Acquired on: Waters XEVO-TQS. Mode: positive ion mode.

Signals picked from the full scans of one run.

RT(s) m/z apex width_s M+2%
355 112.292 3.7e6 19 -
355 55.807 3.4e6 4 -
355 175.114 3.3e6 18 -
355 277.504 3.3e6 8 -
355 55.743 3.2e6 11 -
355 318.996 3.2e6 8 -
356 153.341 8.1e6 42 -
356 55.935 4.1e6 31 -
356 166.981 3.9e6 17 -
356 294.664 3.4e6 11 -
356 69.960 3.2e6 21 -
356 167.045 3.1e6 15 -
357 153.405 5.1e6 47 -
357 183.311 3.6e6 14 -
357 453.004 3.1e6 13 -
358 148.987 4.1e6 28 -
358 123.115 3.9e6 13 -
358 242.799 3.2e6 6 -
359 152.893 6.9e6 79 -
359 140.085 4.9e6 30 -
359 112.036 4.6e6 30 -
359 123.179 4.6e6 15 -
359 139.957 4.2e6 25 -
359 95.001 3.9e6 16 -
359 165.188 3.6e6 19 -
360 327.128 4.1e6 11 -
360 261.176 4.0e6 6 -
360 232.938 3.8e6 4 -
360 132.977 3.8e6 23 -
360 311.120 3.2e6 6 -
360 310.864 3.1e6 5 -
360 391.284 3.1e6 12 -
361 97.050 5.6e6 72 -
361 122.795 5.4e6 10 -
361 95.193 4.6e6 27 -
361 295.177 3.6e6 9 -
362 152.765 6.2e6 52 -
362 123.243 4.7e6 38 -
362 96.602 4.6e6 13 -
362 151.996 4.2e6 35 -
362 391.155 4.1e6 8 -
362 261.048 4.0e6 22 -
362 215.136 3.7e6 20 -
362 57.856 3.5e6 17 -
362 242.863 3.3e6 4 -
363 390.195 7.1e6 11 -
363 389.875 6.8e6 12 -
363 390.771 5.2e6 10 -
363 390.643 5.1e6 13 -
363 96.794 5.0e6 63 -
363 95.129 4.7e6 4 -
363 96.730 4.2e6 57 -
363 82.641 4.1e6 10 -
363 96.666 4.0e6 80 -
363 219.170 3.6e6 29 -
363 265.146 3.1e6 9 -
364 138.740 1.4e7 24 -
364 390.131 8.3e6 12 -
364 390.003 7.5e6 11 -
364 389.747 5.9e6 20 -
364 390.579 5.1e6 24 -
364 96.922 5.0e6 72 -
364 97.371 4.1e6 17 -
364 389.683 4.0e6 20 -
364 69.768 3.9e6 11 -
364 133.233 3.9e6 15 -
364 218.914 3.7e6 59 -
364 232.874 3.7e6 19 -
364 325.015 3.6e6 22 -
364 123.307 3.6e6 34 -
365 390.259 8.0e6 18 -
365 390.067 7.2e6 11 -
365 390.515 6.1e6 15 -
365 139.893 4.4e6 49 -
365 148.794 4.0e6 28 -
365 149.051 4.0e6 12 -
365 391.027 3.9e6 4 -
365 324.823 3.6e6 16 -
365 293.128 3.6e6 25 -
365 70.089 3.4e6 16 -
366 138.676 1.5e7 20 -
366 139.445 1.1e7 19 -
366 390.323 8.2e6 14 -
366 390.451 6.8e6 11 -
366 390.387 6.8e6 20 -
366 389.811 6.6e6 16 -
366 389.939 6.6e6 12 -
366 56.191 3.7e6 10 -
366 293.064 3.7e6 47 -
366 56.255 3.6e6 11 -
366 390.835 3.4e6 5 -
367 139.125 1.8e7 24 -
367 139.061 1.7e7 21 -
367 138.804 1.6e7 29 -
367 138.933 1.5e7 27 -
367 139.253 1.4e7 26 -
367 97.307 5.4e6 82 -
367 390.707 3.6e6 10 -
367 140.213 3.6e6 17 -
368 138.997 1.5e7 26 -
368 138.869 1.5e7 21 -
368 138.612 1.1e7 28 -
368 139.381 1.1e7 25 -
368 139.509 7.2e6 21 -
368 152.957 6.5e6 63 -
368 133.105 4.7e6 31 -
368 151.036 4.5e6 13 -
368 148.730 4.2e6 39 -
368 243.183 4.1e6 18 -
368 149.243 4.1e6 19 -
368 148.859 4.0e6 24 -
368 219.298 4.0e6 16 -
368 259.191 3.9e6 24 -
368 233.066 3.7e6 25 -
368 59.713 3.6e6 21 -
368 293.256 3.5e6 35 -
368 285.188 3.4e6 7 -
368 324.951 3.4e6 21 -
369 138.548 5.7e6 58 -
369 139.829 4.1e6 26 -
369 112.036 4.1e6 8 -
369 136.371 4.0e6 17 -
369 133.041 3.8e6 24 -
369 415.293 3.7e6 7 -
369 149.115 3.4e6 11 -
369 94.809 3.2e6 24 -
370 243.055 5.3e6 28 -
370 122.859 4.1e6 47 -
370 139.637 4.0e6 39 -
370 259.127 3.8e6 20 -
370 69.832 3.8e6 20 -
370 140.277 3.7e6 47 -
370 260.920 3.5e6 21 -
370 163.075 3.2e6 6 -
371 139.189 1.5e7 28 -
371 139.317 1.3e7 25 -
371 259.319 5.4e6 9 -
371 214.944 4.0e6 16 -
371 415.037 3.3e6 14 -
372 139.701 4.0e6 21 -
372 123.115 3.5e6 12 -
372 111.972 3.5e6 16 -
372 137.011 3.3e6 11 -
372 122.731 3.2e6 11 -
373 152.829 5.8e6 46 -
373 219.042 4.7e6 29 -
373 294.857 4.3e6 32 -
373 205.019 4.0e6 30 -
373 279.937 3.9e6 18 -
373 326.871 3.5e6 9 -
373 193.172 3.4e6 8 -
374 153.085 7.2e6 51 -
374 415.101 4.4e6 6 -
374 112.100 3.7e6 6 -
375 97.114 5.7e6 50 -
375 258.871 4.4e6 14 -
375 153.469 3.9e6 15 -
375 95.065 3.7e6 12 -
375 218.786 3.5e6 14 -
375 151.868 3.3e6 13 -
376 153.277 6.7e6 57 -
376 83.345 6.0e6 46 -
376 164.996 3.5e6 17 -
376 136.819 3.1e6 17 -
377 99.932 1.2e7 20 -
377 82.769 1.1e7 24 -
377 82.705 8.8e6 27 -
377 182.990 8.0e6 34 -
377 82.577 5.6e6 28 -
377 258.807 4.4e6 13 -
377 136.947 3.8e6 26 -
377 279.873 3.8e6 51 -
377 205.083 3.4e6 10 -
378 99.804 9.5e6 19 -
378 183.311 7.6e6 18 -
378 83.281 7.5e6 35 -
378 82.641 6.6e6 20 -
378 56.127 3.6e6 13 -
378 190.931 3.6e6 5 -
378 123.243 3.5e6 6 -
379 181.646 1.9e7 16 -
379 182.606 1.7e7 22 -
379 100.124 1.2e7 21 -
379 182.862 9.2e6 16 -
379 183.054 9.1e6 23 -
379 183.375 8.7e6 19 -
379 183.246 8.1e6 26 -
379 182.798 8.0e6 22 -
379 182.926 7.9e6 22 -
379 181.582 5.3e6 13 -
379 280.065 5.0e6 85 -
379 277.568 3.7e6 25 -
379 275.007 3.4e6 8 -
380 182.670 1.0e7 22 -
380 182.734 8.0e6 20 -
380 99.612 8.0e6 19 -
380 99.676 7.5e6 21 -
380 258.999 4.4e6 63 -
380 295.049 4.0e6 65 -
380 99.548 3.8e6 9 -
380 132.849 3.7e6 11 -
381 100.188 1.3e7 21 -
381 100.252 1.2e7 21 -
381 100.060 1.1e7 24 -
381 99.868 1.1e7 24 -
381 153.213 6.6e6 47 -
381 153.149 5.9e6 46 -
381 183.503 5.5e6 26 -
381 123.051 4.3e6 42 -
381 152.189 3.9e6 9 -
381 68.936 3.6e6 12 -
382 99.740 8.1e6 24 -
382 294.921 5.3e6 15 -
382 183.567 4.7e6 13 -
382 293.000 3.9e6 38 -
382 280.258 3.8e6 29 -
382 215.008 3.7e6 40 -
382 218.850 3.3e6 22 -
382 152.060 3.2e6 10 -
382 81.040 3.1e6 9 -
383 100.380 1.1e7 22 -
383 82.897 9.5e6 24 -
383 100.445 4.9e6 30 -
383 83.409 4.6e6 14 -
383 112.164 3.4e6 6 -
383 89.045 3.3e6 7 -
384 100.316 1.0e7 22 -
384 183.439 9.1e6 20 -
384 183.182 8.5e6 21 -
384 339.037 3.8e6 8 -
384 133.233 3.6e6 16 -
384 111.908 3.5e6 8 -
384 152.124 3.3e6 6 -
385 99.996 1.2e7 22 -
385 83.025 8.9e6 34 -
385 183.118 8.0e6 27 -
385 279.617 5.3e6 87 -
385 280.322 3.8e6 8 -
385 258.743 3.4e6 14 -
385 190.995 3.3e6 6 -
386 83.217 8.2e6 26 -
386 109.218 4.5e6 17 -
386 94.873 4.2e6 23 -
386 95.257 4.1e6 15 -
386 174.922 3.9e6 14 -
386 214.944 3.5e6 7 -
386 207.196 3.3e6 9 -
387 59.842 4.4e6 16 -
387 56.255 4.1e6 10 -
387 205.275 4.0e6 22 -
387 284.996 4.0e6 55 -
387 137.011 3.4e6 22 -
387 148.987 3.4e6 10 -
387 179.084 3.3e6 7 -
388 219.234 5.0e6 56 -
388 243.119 4.0e6 39 -
388 214.816 4.0e6 8 -
388 108.962 3.9e6 18 -
388 233.066 3.5e6 15 -
388 164.932 3.4e6 22 -
389 218.978 4.2e6 28 -
389 232.938 4.2e6 24 -
389 204.955 4.1e6 21 -
389 279.681 4.0e6 4 -
389 512.290 3.7e6 5 -
389 193.108 3.4e6 20 -
389 191.123 3.2e6 20 -
390 294.985 4.9e6 65 -
390 276.672 3.8e6 15 -
390 60.226 3.4e6 25 -
390 630.154 3.1e6 8 -
391 279.937 3.8e6 18 -
391 148.923 3.6e6 28 -
391 195.349 3.3e6 8 -
392 389.747 5.3e6 12 -
392 126.253 5.3e6 20 -
392 95.129 5.1e6 27 -
392 67.911 4.7e6 8 -
392 260.856 4.6e6 14 -
392 193.172 3.5e6 7 -
392 240.878 3.5e6 11 -
392 111.844 3.5e6 9 -
392 285.060 3.4e6 9 -
392 371.179 3.3e6 12 -
393 166.981 1.3e7 18 -
393 167.173 1.2e7 22 -
393 166.661 9.1e6 13 -
393 167.493 7.0e6 29 -
393 152.829 4.9e6 4 -
393 55.871 4.4e6 41 -
393 190.931 4.1e6 9 -
393 280.193 4.0e6 17 -
393 84.050 3.4e6 9 -
393 259.255 3.2e6 8 -
394 167.365 1.2e7 22 -
394 167.045 1.1e7 20 -
394 167.301 1.1e7 24 -
394 167.429 9.4e6 24 -
394 167.558 5.1e6 20 -
394 68.167 5.0e6 14 -
394 390.451 4.2e6 13 -
394 226.406 4.1e6 12 -
394 600.832 3.9e6 13 -
394 108.834 3.8e6 11 -
394 242.735 3.7e6 32 -
394 226.214 3.6e6 7 -
394 258.871 3.5e6 11 -
395 166.853 1.1e7 22 -
395 166.789 1.0e7 22 -
395 125.933 5.4e6 11 -
395 390.515 4.8e6 9 -
395 132.913 4.7e6 35 -
395 126.125 4.3e6 17 -
395 126.061 4.3e6 14 -
395 126.317 4.2e6 16 -
395 174.730 4.0e6 7 -
395 119.016 3.9e6 7 -
395 68.039 3.8e6 11 -
395 133.041 3.8e6 9 -
395 133.105 3.7e6 11 -
395 164.996 3.5e6 15 -
395 139.509 3.5e6 18 -
396 167.109 1.6e7 22 -
396 166.725 9.1e6 29 -
396 258.935 5.5e6 24 -
396 390.323 5.1e6 13 -
396 390.195 4.8e6 18 -
396 259.063 4.3e6 6 -
396 630.346 3.8e6 6 -
396 119.208 3.7e6 12 -
396 601.024 3.6e6 11 -
396 67.847 3.6e6 11 -
396 195.221 3.6e6 16 -
396 175.178 3.5e6 20 -
396 140.085 3.3e6 14 -
396 55.743 3.3e6 12 -
396 352.995 3.2e6 6 -
397 125.164 1.8e7 32 -
397 124.908 1.6e7 31 -
397 166.917 1.1e7 21 -
397 132.785 5.4e6 14 -
397 108.898 5.2e6 20 -
397 195.029 5.0e6 5 -
397 132.977 4.6e6 13 -
397 459.087 4.3e6 7 -
397 600.704 4.3e6 13 -
397 672.407 4.2e6 4 -
397 125.676 4.1e6 7 -
397 175.050 3.9e6 17 -
397 60.162 3.9e6 17 -
397 123.051 3.9e6 4 -
397 226.086 3.7e6 20 -
397 178.892 3.6e6 8 -
397 233.002 3.5e6 23 -
397 268.028 3.5e6 14 -
397 122.795 3.4e6 24 -
398 67.783 4.4e6 11 -
398 390.387 4.3e6 9 -
398 59.906 4.1e6 14 -
398 218.914 4.0e6 9 -
398 215.136 3.9e6 7 -
398 147.194 3.8e6 9 -
398 310.992 3.4e6 20 -
398 630.474 3.3e6 8 -
399 125.869 4.8e6 17 -
399 126.189 4.7e6 18 -
399 390.259 4.7e6 11 -
399 149.243 4.6e6 14 -
399 390.131 4.5e6 19 -
399 226.150 4.3e6 12 -
399 672.215 4.2e6 13 -
399 219.170 4.1e6 19 -
399 370.987 4.1e6 7 -
399 177.163 4.0e6 11 -
399 191.123 3.8e6 8 -
399 600.896 3.7e6 12 -
399 148.859 3.5e6 5 -
400 70.217 7.1e6 62 -
400 195.093 4.8e6 35 -
400 56.127 4.7e6 26 -
400 132.849 3.8e6 10 -
400 175.242 3.7e6 21 -
400 512.098 3.3e6 12 -
400 267.899 3.3e6 7 -
401 459.215 6.6e6 8 -
401 389.939 5.1e6 17 -
401 512.354 4.1e6 8 -
401 292.680 3.9e6 18 -
401 83.858 3.7e6 8 -
401 390.643 3.6e6 7 -
401 123.115 3.6e6 19 -
401 225.894 3.5e6 7 -
401 260.664 3.3e6 12 -
401 179.020 3.2e6 11 -
402 125.228 1.6e7 37 -
402 125.484 6.0e6 26 -
402 225.958 5.4e6 14 -
402 214.944 4.1e6 6 -
402 279.681 3.9e6 10 -
402 214.880 3.8e6 8 -
